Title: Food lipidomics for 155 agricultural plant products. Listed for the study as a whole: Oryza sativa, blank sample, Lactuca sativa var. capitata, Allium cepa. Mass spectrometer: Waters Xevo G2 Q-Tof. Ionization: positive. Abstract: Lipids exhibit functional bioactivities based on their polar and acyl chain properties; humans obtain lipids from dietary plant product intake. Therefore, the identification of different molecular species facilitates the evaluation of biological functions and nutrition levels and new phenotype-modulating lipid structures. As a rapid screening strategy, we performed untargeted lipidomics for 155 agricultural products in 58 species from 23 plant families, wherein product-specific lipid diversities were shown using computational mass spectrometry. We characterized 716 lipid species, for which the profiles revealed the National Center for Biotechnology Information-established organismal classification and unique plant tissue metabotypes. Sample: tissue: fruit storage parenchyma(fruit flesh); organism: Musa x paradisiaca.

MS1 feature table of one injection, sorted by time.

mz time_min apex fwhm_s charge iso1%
188.9591 0.95 1.0e3 7 - -
170.1307 0.95 7.2e2 8 - -
199.1726 0.95 3.4e2 3 - -
293.2099 0.95 9.0e2 4 - -
294.2154 0.95 5.0e2 3 - -
149.0215 0.95 3.7e2 2 - -
293.2157 0.96 7.9e2 2 - -
182.9890 0.97 5.7e2 4 - -
155.9770 0.97 4.2e2 3 - -
277.1785 0.97 5.7e2 3 - -
244.2620 0.97 2.8e2 2 - -
294.2008 0.98 5.8e2 2 - -
197.0044 0.98 6.9e2 3 - -
207.1622 0.99 5.8e2 2 - -
301.2124 0.99 3.4e2 1 - -
146.9760 1.00 4.4e2 2 - -
391.2862 1.01 3.0e2 2 - -
251.1899 1.01 3.0e2 4 - -
281.2150 1.01 2.8e2 2 - -
155.9731 1.02 3.4e2 2 - -
228.1921 1.03 4.2e2 2 - -
207.1633 1.05 3.8e2 1 - -
263.1988 1.07 3.0e2 2 - -
227.1972 1.07 2.9e2 3 - -
144.9789 1.08 4.1e2 3 - -
129.1038 1.08 3.4e2 3 - -
146.9772 1.09 2.7e2 2 - -
182.9831 1.09 6.0e2 3 - -
288.2546 1.10 4.6e2 1 - -
146.9826 1.10 3.0e2 3 - -
144.9823 1.11 6.6e2 2 - -
190.9611 1.11 6.4e2 3 - -
493.3021 1.12 2.9e2 1 - -
492.3048 1.12 6.0e2 2 - -
196.9966 1.12 6.5e2 4 - -
170.1282 1.13 6.3e2 5 - -
190.9575 1.14 9.3e2 2 - -
188.9536 1.14 7.2e2 2 - -
275.1988 1.14 3.7e2 2 - -
169.1319 1.14 3.1e2 4 - -
